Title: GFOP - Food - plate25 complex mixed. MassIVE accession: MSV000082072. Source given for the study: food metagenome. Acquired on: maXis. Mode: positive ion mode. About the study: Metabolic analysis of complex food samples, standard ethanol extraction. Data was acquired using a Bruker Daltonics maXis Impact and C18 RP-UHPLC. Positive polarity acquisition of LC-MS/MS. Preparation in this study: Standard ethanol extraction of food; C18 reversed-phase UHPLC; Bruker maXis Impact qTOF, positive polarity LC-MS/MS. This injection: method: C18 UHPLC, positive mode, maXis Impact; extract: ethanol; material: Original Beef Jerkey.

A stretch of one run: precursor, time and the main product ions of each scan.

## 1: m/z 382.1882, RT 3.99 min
(89.058,9)|(99.043,10)|(133.083,8)|(183.074,6)|(207.053,6)|(233.065,7)|(305.156,9)|(347.164,10)|(349.182,7)|(375.196,6)|(379.179,9)|(379.682,18)|(380.181,9)|(382.188,100)

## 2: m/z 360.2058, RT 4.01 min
(83.049,42)|(87.044,33)|(89.058,87)|(99.043,86)|(111.043,100)|(113.061,33)|(129.051,32)|(133.084,58)|(155.064,46)|(161.067,44)|(233.067,36)|(251.072,32)|(277.094,46)|(337.169,75)

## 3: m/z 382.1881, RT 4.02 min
(303.141,15)|(305.156,18)|(349.182,18)|(379.682,15)|(380.175,11)|(382.188,100)

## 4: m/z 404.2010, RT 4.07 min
(99.043,5)|(251.077,4)|(277.092,4)|(287.146,3)|(305.154,4)|(331.173,4)|(347.168,5)|(349.180,7)|(391.193,5)|(393.210,6)|(401.193,7)|(401.693,16)|(402.194,5)|(404.201,100)

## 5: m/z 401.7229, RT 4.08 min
(89.061,70)|(133.084,77)|(207.052,71)|(233.067,43)|(251.076,62)|(261.128,39)|(303.133,42)|(305.158,48)|(331.170,45)|(347.165,100)|(349.181,72)|(375.200,78)|(391.194,71)|(393.209,60)

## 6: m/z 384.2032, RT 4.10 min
(89.058,14)|(130.999,10)|(161.062,8)|(177.111,8)|(189.040,8)|(207.052,9)|(381.699,15)|(382.194,11)|(384.205,100)

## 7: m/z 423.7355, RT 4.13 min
(89.059,63)|(131.001,75)|(133.085,59)|(149.009,89)|(183.076,47)|(251.076,51)|(304.131,53)|(331.171,69)|(347.167,58)|(375.199,68)|(391.191,74)|(393.210,80)|(401.190,100)|(419.227,50)

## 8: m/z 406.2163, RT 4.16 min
(89.058,7)|(133.085,9)|(177.109,11)|(189.041,4)|(207.053,7)|(233.064,5)|(251.079,6)|(277.093,5)|(381.693,3)|(382.194,3)|(403.208,10)|(403.705,12)|(404.206,11)|(406.215,100)

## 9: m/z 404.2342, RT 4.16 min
(89.061,49)|(133.083,100)|(134.086,35)|(177.111,57)|(196.082,52)|(207.052,63)|(233.069,74)|(240.110,27)|(251.079,60)|(277.094,41)|(303.112,33)

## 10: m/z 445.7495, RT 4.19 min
(89.060,54)|(99.043,37)|(111.044,37)|(133.085,92)|(155.069,40)|(233.067,36)|(251.079,40)|(347.162,41)|(375.199,54)|(391.197,40)|(393.208,43)|(423.205,63)|(435.220,100)|(437.236,66)

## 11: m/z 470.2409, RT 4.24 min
(89.060,3)|(177.109,2)|(305.153,2)|(347.168,2)|(349.183,2)|(375.198,2)|(391.194,3)|(393.206,4)|(435.217,3)|(437.238,3)|(467.232,9)|(467.731,8)|(468.235,3)|(470.241,100)

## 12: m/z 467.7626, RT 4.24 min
(87.044,48)|(89.060,82)|(99.045,40)|(133.083,60)|(251.077,48)|(277.093,55)|(349.179,100)|(375.192,48)|(391.196,89)|(393.209,87)|(435.218,74)|(437.240,98)|(445.221,88)|(463.250,60)

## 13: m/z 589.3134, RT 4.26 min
(89.059,3)|(133.085,5)|(243.122,2)|(261.128,4)|(305.155,5)|(349.180,2)|(393.208,3)|(437.231,2)|(564.287,2)|(586.304,30)|(586.805,18)|(587.306,8)|(587.804,1)|(589.312,100)

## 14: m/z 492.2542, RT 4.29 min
(89.059,4)|(99.044,2)|(133.084,2)|(305.151,2)|(347.164,2)|(393.206,2)|(437.237,5)|(467.232,2)|(479.244,3)|(481.262,2)|(489.242,9)|(489.749,6)|(490.248,4)|(492.254,100)

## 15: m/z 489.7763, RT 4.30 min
(89.058,66)|(133.081,100)|(144.074,61)|(177.110,44)|(233.069,36)|(349.178,42)|(391.189,31)|(435.219,44)|(437.239,44)|(467.231,31)|(479.244,52)|(480.246,32)|(481.263,93)

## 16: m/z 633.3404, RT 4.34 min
(89.060,4)|(133.084,5)|(261.132,2)|(305.156,2)|(349.182,2)|(393.207,3)|(437.236,4)|(481.263,3)|(525.287,2)|(630.330,28)|(630.832,14)|(631.331,6)|(631.832,3)|(633.338,100)

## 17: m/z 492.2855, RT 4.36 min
(89.058,100)|(133.083,89)|(144.075,33)|(177.109,51)|(277.087,27)|(489.755,36)

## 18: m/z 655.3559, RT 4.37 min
(89.059,3)|(133.084,6)|(177.110,2)|(305.155,2)|(349.182,3)|(393.209,3)|(437.235,3)|(481.260,3)|(525.287,1)|(652.343,30)|(652.845,18)|(653.345,8)|(653.847,3)|(655.351,100)

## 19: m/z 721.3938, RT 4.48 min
(89.059,4)|(133.085,8)|(177.111,2)|(305.156,3)|(349.183,2)|(393.209,3)|(437.234,4)|(481.260,4)|(525.287,3)|(718.381,24)|(718.883,17)|(719.385,8)|(719.887,3)|(721.391,100)

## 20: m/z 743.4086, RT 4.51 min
(89.059,5)|(133.084,11)|(177.110,5)|(349.182,4)|(393.207,3)|(437.235,4)|(481.261,5)|(525.288,4)|(569.313,3)|(740.395,21)|(740.897,15)|(741.396,8)|(741.900,3)|(743.403,100)

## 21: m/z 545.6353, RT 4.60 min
(89.059,65)|(111.042,14)|(133.084,72)|(177.108,23)|(199.093,14)|(261.128,36)|(305.155,44)|(349.187,30)|(393.211,59)|(437.235,99)|(438.232,20)|(481.260,100)|(525.288,81)|(526.289,25)

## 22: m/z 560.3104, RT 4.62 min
(89.060,63)|(133.085,67)|(177.108,23)|(217.103,18)|(261.128,37)|(305.152,30)|(349.178,35)|(393.210,50)|(437.237,66)|(438.240,30)|(481.260,100)|(482.267,31)|(525.286,79)|(526.289,35)

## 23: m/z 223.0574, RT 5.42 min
(131.001,23)|(190.999,59)|(191.996,12)|(207.029,63)|(209.010,100)|(210.011,26)

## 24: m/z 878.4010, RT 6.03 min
(308.124,100)|(309.127,18)|(326.135,10)

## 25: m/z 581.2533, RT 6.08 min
(98.059,7)|(161.057,5)|(169.061,7)|(199.072,7)|(201.054,11)|(227.069,62)|(284.067,7)|(286.143,43)|(298.141,100)|(299.143,10)|(300.156,13)|(308.126,6)|(374.095,10)|(581.255,9)

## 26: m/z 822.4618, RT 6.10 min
(104.105,12)|(258.108,100)|(259.110,8)|(480.345,90)|(481.347,26)

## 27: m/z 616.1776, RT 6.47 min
(274.929,5)|(289.944,5)|(336.152,11)|(361.267,11)|(415.970,7)|(455.985,5)|(475.987,10)|(477.991,10)|(539.997,20)|(557.165,34)|(558.016,9)|(558.164,9)|(614.174,6)|(616.176,100)

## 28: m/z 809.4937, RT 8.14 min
(89.063,5)|(111.047,2)|(133.084,8)|(177.112,3)|(184.070,10)|(199.095,3)|(265.251,4)|(309.277,43)|(310.281,11)|(806.479,9)|(806.980,8)|(807.495,3)|(809.488,100)

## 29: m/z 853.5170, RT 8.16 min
(89.061,4)|(133.087,12)|(177.110,6)|(265.250,3)|(283.016,4)|(309.278,52)|(310.281,14)|(331.173,3)|(831.497,3)|(850.509,5)|(851.013,6)|(851.516,5)|(852.006,2)|(853.513,100)

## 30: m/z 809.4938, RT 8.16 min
(131.068,2)|(133.084,5)|(155.069,2)|(177.111,4)|(184.071,13)|(309.277,40)|(310.281,11)|(311.275,2)|(743.947,2)|(765.965,3)|(806.480,7)|(806.991,5)|(807.992,3)|(809.488,100)
